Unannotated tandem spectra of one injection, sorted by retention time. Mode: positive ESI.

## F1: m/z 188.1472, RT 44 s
86.0965,42
87.1016,4
113.0892,4
114.0930,5
115.0944,5
128.1063,83
129.0781,3
129.1088,8
131.1146,6
132.1177,3
135.9493,3
135.9664,4
145.1330,100
146.1388,15
147.1177,3
159.0093,5
162.0123,4
181.8987,3
181.9500,9
188.1433,17

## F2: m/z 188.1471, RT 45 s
86.0965,38
109.0988,3
114.0917,9
128.1058,85
129.1074,12
129.9715,4
130.1116,3
131.1205,5
145.1329,100
146.1379,5
147.1463,3
169.1331,6
181.9510,5
188.1479,24

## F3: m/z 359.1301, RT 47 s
83.0853,36
84.0798,5
89.0607,3
105.0337,4
116.9616,3
128.0229,4
149.0618,6
153.9624,4
154.9420,4
163.0739,100
164.0798,13
170.9159,3
172.9980,4
180.0688,8
187.1128,4
189.9695,3
311.0459,5
313.0852,4
314.1486,4
318.6708,4
334.0319,5
338.0407,5

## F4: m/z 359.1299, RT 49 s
83.0855,78
84.0884,5
86.0972,5
105.0340,19
154.9624,6
161.1294,5
163.0747,100
164.0729,12
173.9844,6
180.0644,17
188.0346,5
189.0291,5
198.0793,5
203.0844,5
209.0389,6
265.1584,5
292.1289,7
293.0274,8
311.0313,8
313.0301,8
313.0820,10
352.0172,6

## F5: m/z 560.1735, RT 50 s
122.0942,30
192.9418,8
195.0562,7
202.0499,100
203.0541,7
204.0488,7
216.0797,9
218.0137,9
220.0650,42
232.0275,7
256.9498,8
289.0732,9
301.1547,18
311.9146,8
318.9874,8
368.0683,7
381.1117,18
383.1081,8
398.0723,7
411.1592,7
432.0056,10
471.0605,7

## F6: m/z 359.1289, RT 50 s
83.0858,100
84.0896,10
98.0987,6
105.0343,10
142.0898,5
149.0571,8
153.0226,5
153.9502,10
155.9755,5
163.0758,57
164.0830,9
180.0662,7
197.0861,6
243.0947,5
290.0586,5
293.1781,6
295.0009,4
295.0571,6
303.9895,5
311.0431,5
320.0065,5
359.1286,6

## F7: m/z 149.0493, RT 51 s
84.0451,9
84.9641,10
99.0038,8
102.0539,4
105.0338,100
122.0182,9
132.0035,20
136.0351,5
137.9791,4
147.0941,9

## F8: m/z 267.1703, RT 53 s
87.0573,15
95.0468,15
99.0712,22
112.0864,21
113.1058,14
122.0400,17
123.0970,17
127.1079,19
137.0579,97
138.0631,28
167.0695,17
170.9676,21
179.0728,37
190.0932,17
215.0113,14
219.0401,19
223.0494,15
250.1170,19
250.1441,100
251.1538,15
258.0685,17
259.0197,14

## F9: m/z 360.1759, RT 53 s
83.0846,14
105.0385,8
114.0643,5
135.0325,6
136.1220,7
161.0133,6
163.0402,12
163.0758,100
164.0772,14
171.1132,6
183.0629,5
197.0026,5
212.9978,7
214.9391,6
283.8405,5
317.9911,5
332.1621,6
333.0846,7
334.1902,6
338.0239,7
338.0670,11
349.0128,5

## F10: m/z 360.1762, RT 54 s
83.0906,15
105.0333,19
149.0584,6
163.0756,100
164.0727,8
173.0115,11
180.0820,12
185.0122,6
194.0411,6
198.0143,8
201.1506,6
206.1240,6
227.1686,8
235.0488,6
272.1849,9
315.1522,6
321.0168,6
330.0319,6
339.0755,6
340.0261,6
355.2372,7
360.1767,7

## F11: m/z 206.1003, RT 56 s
104.0266,4
105.0332,12
118.0636,12
132.0785,5
144.0440,4
144.0800,17
144.9970,4
146.0593,54
147.0627,3
158.0815,4
159.0913,9
160.0754,4
161.0833,3
170.0596,3
174.9868,5
188.0694,100
189.0175,3
189.0777,13
190.0436,4
206.1033,3

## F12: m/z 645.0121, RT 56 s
149.0634,31
163.0734,19
209.9937,25
224.0287,17
305.1375,18
313.3474,25
329.1626,20
334.1702,20
337.1049,100
376.9206,23
407.0535,47
417.0392,21
442.8032,24
449.5056,23
454.9786,21
508.0559,27
522.5546,20
539.9930,34
607.9919,19
624.0479,20
627.3896,24
645.0200,69

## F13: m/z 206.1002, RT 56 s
105.0339,10
118.0652,14
130.0667,4
131.0282,3
132.0813,8
143.0740,10
144.0794,12
146.0598,36
158.9989,3
165.1175,6
188.0695,100
189.0716,20
201.0142,4
204.0534,3

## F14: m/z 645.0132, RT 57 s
247.9368,17
267.0516,14
285.1863,19
296.8806,16
309.2009,14
321.0067,14
331.9387,15
334.9832,13
337.1007,100
379.9819,21
380.9480,19
403.9741,13
426.5151,14
448.0018,19
485.0793,21
499.6735,14
505.8370,19
585.5399,18
602.4272,18
622.0222,21
641.5023,18
645.0046,62

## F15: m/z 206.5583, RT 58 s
105.0345,15
115.0546,4
117.0671,7
118.0663,6
119.0692,9
132.0988,7
144.0762,11
145.0900,8
146.0576,53
147.0579,5
158.9259,6
159.0899,26
160.9962,16
164.9823,4
168.9902,9
182.9965,8
184.9655,6
188.0693,100
189.0750,6
191.0247,8
195.0453,8
197.0130,13

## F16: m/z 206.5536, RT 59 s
104.9853,6
105.0098,4
105.0340,8
118.0631,14
130.0685,12
140.9896,6
142.0590,5
143.0754,6
144.0818,18
146.0362,4
146.0602,39
147.0639,5
159.0861,8
162.0505,5
170.0595,5
177.0057,5
178.0518,6
179.0040,5
188.0709,100
189.0761,14
195.0311,5
197.0140,11

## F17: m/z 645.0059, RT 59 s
149.0592,24
231.0085,14
286.9697,13
313.0399,14
315.0481,13
315.1244,14
334.0908,29
337.1105,41
351.8961,12
377.9729,17
380.8174,22
391.0615,15
411.9718,13
412.9389,14
440.1283,13
487.0391,16
517.5672,18
541.1913,13
547.5175,20
559.2353,21
577.9993,19
645.0128,100

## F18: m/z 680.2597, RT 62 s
257.1975,5
292.8123,5
336.1858,4
337.0627,7
337.1037,69
338.1077,20
341.0960,6
365.1328,100
366.0847,4
366.1385,21
367.1398,18
391.9279,5
406.9901,5
467.0849,4
482.8431,4
500.3861,4
525.9965,4
547.9882,4
568.7869,4
601.5496,6
626.6538,6
637.0567,5

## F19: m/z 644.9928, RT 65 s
149.0559,76
255.0360,42
267.3161,32
332.1491,28
337.0998,100
371.1326,33
372.4388,51
401.2276,36
416.8477,50
417.0226,50
427.0034,31
447.9930,49
451.0295,50
452.4167,49
468.8788,33
477.9341,32
478.9812,38
505.9025,31
519.9941,29
572.4155,36
600.1634,39
607.2321,51

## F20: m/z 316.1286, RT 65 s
105.0342,12
149.0597,100
150.0625,14

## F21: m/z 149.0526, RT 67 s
77.0393,4
79.0520,6
105.0341,100
105.9615,4
109.0736,4
129.0248,6
130.0075,8
132.0013,3

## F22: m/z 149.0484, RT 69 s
84.9614,10
95.0513,7
102.0750,10
105.0338,100
132.0025,14
132.0483,7
147.0393,10

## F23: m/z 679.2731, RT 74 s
207.9495,4
226.9692,4
299.9744,5
336.8010,3
337.1017,54
338.1071,5
339.1094,4
363.8209,4
365.0539,5
365.1358,100
366.1402,27
366.2911,3
367.1366,6
503.0592,3
537.9758,3
542.0317,4
544.9112,3
622.0345,4

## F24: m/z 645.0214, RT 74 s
149.0605,44
154.1242,31
159.0065,54
205.0958,27
217.0028,36
263.8751,35
264.9446,27
305.8931,27
315.1250,42
322.3108,45
337.0350,32
337.0821,64
420.9908,37
485.2237,29
535.5206,34
550.9863,49
572.5506,29
577.5436,34
590.8757,54
622.0390,32
641.9987,32
645.0151,100

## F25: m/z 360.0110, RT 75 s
105.0294,7
110.8699,9
118.0400,8
141.0696,7
163.0761,100
164.0787,8
182.9713,8
188.0259,6
193.0773,7
207.0172,9
210.9330,10
231.0605,6
241.0379,7
244.9304,6
253.0276,10
269.1059,7
291.8708,6
303.1062,6
313.0561,6
319.2045,9
330.2083,7
335.8395,7

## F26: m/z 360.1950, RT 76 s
99.0806,7
105.0342,15
163.0753,100
164.0767,16
198.0385,11
228.1392,6
234.0372,6
244.9927,6
246.9973,9
247.0585,9
250.0319,8
250.0583,7
276.9599,7
285.0648,9
288.1194,6
314.2108,7
317.0049,6
317.9749,7
331.2174,6
331.9583,8
343.1493,9
360.1917,6

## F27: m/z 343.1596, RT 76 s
105.0322,36
115.0145,6
123.0383,5
130.9930,4
149.0611,7
163.0753,100
164.0815,15
165.0782,4
204.0540,5
215.0167,4
221.0303,6
227.0448,5
236.0532,5
239.1295,5
244.9901,4
261.0380,5
278.9595,5
279.8683,4
288.7906,4
299.1222,5

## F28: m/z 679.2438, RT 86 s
105.0910,6
163.0032,4
169.0972,5
179.0035,4
221.9956,4
271.0461,5
300.9390,7
329.0628,6
337.1071,70
338.1119,10
365.0173,4
365.1353,100
366.1433,23
366.8422,5
370.7754,5
393.8235,6
436.8973,5
446.0017,3
456.5470,3
487.8943,5
566.8659,3
607.9423,4

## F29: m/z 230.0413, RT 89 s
81.0737,9
105.0223,5
107.0404,5
114.0538,7
124.0893,8
130.9789,4
151.1064,7
170.0426,6
175.0325,5
179.0018,4
181.0372,4
185.0152,5
207.9699,5
218.0335,8
219.0135,11
230.0408,100

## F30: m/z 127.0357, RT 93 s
84.9607,8
102.9721,10
103.0238,7
109.0303,6
113.0285,9
127.0381,100

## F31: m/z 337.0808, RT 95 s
107.0487,21
171.1507,16
206.1180,100
207.1188,14

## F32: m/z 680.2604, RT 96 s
271.8818,4
319.2544,5
336.9676,6
337.0679,5
337.1034,54
338.1083,20
346.7704,5
365.1347,100
365.9745,6
366.1380,32
367.1510,19
392.7922,5
451.1726,7
457.0135,6
464.9958,5
466.9995,6
472.0408,6
500.9796,5
552.0185,6
555.6175,4
608.0218,6
633.0961,4

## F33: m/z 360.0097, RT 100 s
105.0337,13
106.0360,9
133.0312,6
163.0538,15
163.0750,100
164.0819,16
173.0083,6
187.1078,6
196.1584,7
197.0099,6
221.1255,11
227.0592,6
229.9048,5
238.9712,6
246.1443,5
248.1427,6
284.0504,8
301.0263,7
303.1578,7
319.0178,6
337.2001,7
351.0237,6

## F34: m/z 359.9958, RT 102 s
105.0317,15
121.0843,8
130.0800,9
163.0739,100
164.0707,13
196.8416,7
205.0310,8
258.0638,7
279.0105,12
289.1313,8
291.0872,10
302.1404,7
309.1715,8
317.0800,6
328.8426,5
337.2529,11
358.0089,8

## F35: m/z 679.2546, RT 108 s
236.9713,4
302.0228,4
305.0273,4
319.0134,4
337.0621,4
337.1028,35
338.1098,13
339.7563,5
340.1075,4
345.1926,6
363.9296,4
364.2419,7
365.1346,100
366.1412,24
410.1233,6
410.9370,4
435.8648,4
444.9197,5
471.1363,4
489.1682,4
507.4872,4
542.0250,5

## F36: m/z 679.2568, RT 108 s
233.0692,3
234.8884,3
252.0828,3
276.8843,4
303.8242,8
336.8635,3
337.1026,43
338.1045,9
339.1129,5
365.0911,6
365.1356,100
366.0979,8
366.1398,16
366.4006,4
367.0958,3
417.9808,4
425.1061,6
434.0652,3
439.7916,4
449.1267,3
519.5066,4
588.1786,4

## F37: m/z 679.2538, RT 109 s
182.0513,5
270.9356,6
282.1314,9
305.0794,6
311.9502,5
319.0557,6
337.0446,5
337.1028,70
337.2108,6
338.1122,28
365.1354,100
366.1395,49
436.9358,12
455.8123,5
478.9823,7
482.9435,5
484.1322,5
538.8183,5
543.5180,7
557.6652,6
609.0675,5
622.0197,10

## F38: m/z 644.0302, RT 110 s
149.0638,85
150.0646,43
170.0678,69
196.9504,41
246.9308,36
321.9661,46
330.1525,36
332.9697,33
338.0960,33
353.2541,43
355.3584,33
385.2251,36
401.1561,52
403.8034,74
408.0547,41
463.1198,33
463.9182,33
473.3600,38
527.1287,41
531.0208,39
557.7120,46
602.0159,100

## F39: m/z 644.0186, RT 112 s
149.0607,15
262.1192,4
288.8838,4
331.0123,4
381.8886,5
382.1131,5
385.9641,4
416.0330,4
423.0094,5
429.9885,7
484.0453,6
487.5574,5
526.9477,5
553.4813,7
554.7175,6
556.5969,4
561.0686,5
580.8213,5
602.0173,4
622.0374,9
641.0044,14
644.0103,100

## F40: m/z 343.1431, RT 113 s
95.0508,4
98.0313,6
105.0341,47
123.0794,4
130.0848,4
157.8764,5
161.0133,5
163.0750,100
164.0754,13
173.0968,4
201.0025,5
203.1043,6
210.9501,5
227.1075,4
241.0720,4
249.0471,6
253.9819,5
272.0720,5
285.1631,5
287.9745,5
319.9954,7
327.1949,5

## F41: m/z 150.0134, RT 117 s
77.0225,9
98.0200,13
105.0340,100
131.0513,14
132.0988,15

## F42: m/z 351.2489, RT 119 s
112.0885,9
124.9942,10
153.0573,9
155.1163,9
159.0978,8
163.0746,13
186.1554,8
206.1174,100
207.1213,15
223.9861,10
239.0343,8
254.1081,9
265.1457,7
266.9467,11
279.0637,10
279.1462,8
281.0404,7
282.9890,8
288.9923,8
331.2154,17
339.0118,9
351.2535,32

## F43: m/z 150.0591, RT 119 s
95.0515,16
97.0110,8
100.0455,13
105.0333,100
106.0078,10
106.0428,27
126.0272,14
128.0650,9
129.0255,20
134.9933,16
150.0617,85

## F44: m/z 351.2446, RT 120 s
80.9488,8
126.0503,8
128.1039,12
147.0759,9
149.0545,7
150.0666,8
170.0671,9
177.0987,10
180.9464,8
185.1656,11
200.9840,9
202.1889,15
203.1963,8
206.1153,100
207.1196,21
208.1243,13
208.9591,11
237.0511,10
270.8158,9
297.2002,8
302.8918,11
351.2445,29

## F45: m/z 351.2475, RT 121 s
89.0554,6
107.0530,13
128.1077,15
147.0435,6
175.0097,7
185.1632,8
194.8968,5
194.9875,6
196.9262,7
206.1179,100
207.1175,5
208.1214,6
214.9778,6
219.0724,6
229.0409,5
239.9753,5
263.9343,6
289.0262,6
308.1922,5
308.8375,6
338.0068,9
351.2498,28

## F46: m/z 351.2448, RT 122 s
85.0613,7
107.0463,19
125.0933,10
128.1060,16
133.0822,8
136.0802,7
157.1389,10
206.1155,100
212.9137,8
229.0535,6
241.0179,12
249.1558,6
256.0061,6
268.9553,7
284.8772,7
291.0676,8
300.1274,7
333.2168,19
348.9519,6
349.1420,9
349.2034,7
351.2442,27

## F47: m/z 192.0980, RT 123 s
137.0249,9
137.0459,6
143.0538,6
149.0832,8
150.0912,7
162.9572,7
164.9953,14
167.9532,12
167.9707,8
171.0912,10
181.0459,7
192.1012,100

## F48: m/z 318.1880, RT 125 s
105.0312,21
106.0360,7
111.0796,8
114.1008,8
130.1023,8
147.0796,6
149.0593,72
150.0626,100
151.0681,13
157.0732,8
175.0950,13
184.1121,7
191.0425,7
192.0558,7
208.0452,7
216.1056,7
251.0775,7
263.1468,7
267.0479,9
275.0347,7
289.1121,7
300.8885,9

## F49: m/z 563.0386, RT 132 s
156.0091,4
208.0468,4
232.0044,5
235.9573,5
236.9218,5
243.9405,5
245.1120,6
271.0315,4
293.0132,100
294.0139,14
295.0016,10
302.9261,4
311.0178,8
313.0233,5
326.7693,4
336.0873,6
337.1006,10
394.0089,4
460.0450,6
488.4936,6
518.4549,5
542.9767,6

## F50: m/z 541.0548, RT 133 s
92.0528,6
136.0088,6
138.0573,5
156.0117,72
160.9875,5
215.0681,5
252.9974,6
270.8459,8
270.9937,8
271.0325,100
272.0289,6
272.1873,6
273.0294,17
287.1009,7
311.0267,5
363.0104,11
400.1627,5
438.4683,8
446.9505,5
509.9879,7
538.2499,6
539.2579,7

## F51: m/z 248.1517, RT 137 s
84.0798,15
105.0307,13
106.0922,17
107.0469,25
112.1113,30
119.0496,35
146.0412,12
147.0458,12
152.1049,10
155.0852,10
155.1175,29
160.0020,10
192.0797,10
195.0518,11
217.0789,13
225.0907,90
226.0900,15
227.1445,11
229.0638,10
229.1999,33
230.2157,15
248.1538,100

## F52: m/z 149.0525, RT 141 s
95.0510,9
103.0594,13
105.0031,9
105.0330,100
106.0311,14
121.0662,21
126.9345,8
130.0102,8
132.0001,9

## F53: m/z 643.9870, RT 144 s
149.0620,92
190.9624,89
203.9851,97
210.9816,68
211.0742,68
227.0665,89
239.0241,70
270.8679,76
315.0520,89
365.1352,97
421.2270,100
424.8765,92
474.0388,70
520.5060,100
538.0840,78
566.0397,70
586.6689,87
598.6929,87
615.9576,84
623.4891,76
641.1012,89
641.4910,70

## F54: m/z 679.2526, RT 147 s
177.0742,3
222.0645,3
251.8934,3
252.9970,4
335.8333,4
337.1044,52
337.1633,3
338.0660,3
338.1107,6
350.2125,4
350.9566,3
365.0226,4
365.1353,100
366.1342,18
418.4615,3
464.2404,4
480.9850,3
542.5025,3
574.4744,4
644.6269,4
657.3370,3

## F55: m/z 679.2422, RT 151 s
135.0491,4
298.8636,4
323.9278,4
337.1010,71
338.1072,12
339.1048,4
344.1705,4
365.1355,100
366.1349,28
367.1428,4
367.1696,4
368.1476,4
389.0156,3
389.0895,4
424.0893,4
467.5670,4
474.1429,4
512.0419,4
522.9910,4
556.0616,4
622.0273,8
661.8438,5

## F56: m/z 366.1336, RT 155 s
136.0762,9
137.0540,11
151.0134,10
152.9302,12
175.1201,10
185.0925,7
194.9637,9
211.0632,10
222.0491,15
230.8977,9
243.0450,9
243.1023,17
254.9039,12
264.9945,8
273.1169,13
297.0255,8
307.8817,11
313.7486,9
324.1500,12
326.9305,9
337.2050,8
366.1348,100

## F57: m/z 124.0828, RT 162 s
84.0520,6
102.9710,5
109.0270,6
118.0359,7
124.0846,100

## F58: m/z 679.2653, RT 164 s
231.0449,3
277.1865,3
335.9480,4
337.1032,62
338.1093,11
365.0859,4
365.1360,100
366.0654,4
366.1405,14
367.1192,4
367.1496,5
391.0959,3
479.4840,3
511.0184,3
560.9211,3

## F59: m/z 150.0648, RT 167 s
95.0453,9
104.0109,6
105.0344,100
125.0284,15
132.0032,6
146.0310,8
150.0634,46

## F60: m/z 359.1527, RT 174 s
151.1088,7
163.0753,100
164.0792,9
167.1009,9
170.1658,11
214.9918,10
222.0340,9
243.1157,9
245.0332,7
248.0033,8
281.9933,8
288.7280,7
294.1729,8
312.1320,9
324.1521,7
325.1912,8
327.1334,13
328.0607,12
341.0492,8
343.0972,10
345.1415,8
349.8329,11

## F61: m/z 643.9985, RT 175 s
135.0092,74
149.0611,72
180.0997,67
185.1681,76
190.9420,70
205.0490,57
267.0383,70
296.1978,67
367.3849,76
375.4605,74
453.9896,61
455.2489,80
473.8618,63
505.7434,63
517.9623,100
519.0057,72
538.3723,67
544.1404,54
549.5960,54
552.0515,54
558.0074,54
641.5419,57

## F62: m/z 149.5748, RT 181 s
105.0339,100
118.9907,16
121.8564,13
121.9661,8
127.0141,13
132.0071,18
145.0755,25

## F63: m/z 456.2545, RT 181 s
140.0697,27
141.0761,11
149.0583,9
154.0985,100
154.9405,8
156.0988,10
180.1002,53
200.8559,9
205.1408,10
206.1217,9
208.0582,10
228.0801,15
240.1712,9
256.9604,9
303.1700,27
356.1464,12
364.3856,9
372.0887,8
375.2074,9
396.1378,9
431.9850,9
446.0361,13

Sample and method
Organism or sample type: Homo sapiens
Acquired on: impact
Preparation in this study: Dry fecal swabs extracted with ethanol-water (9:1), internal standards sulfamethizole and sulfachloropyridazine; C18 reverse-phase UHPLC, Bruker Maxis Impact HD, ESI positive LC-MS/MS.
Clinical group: healthy
Extract: ethanol-water (9:1)
Time: day 0
Method: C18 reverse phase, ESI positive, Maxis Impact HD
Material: feces
Project: Malawi Legume Study
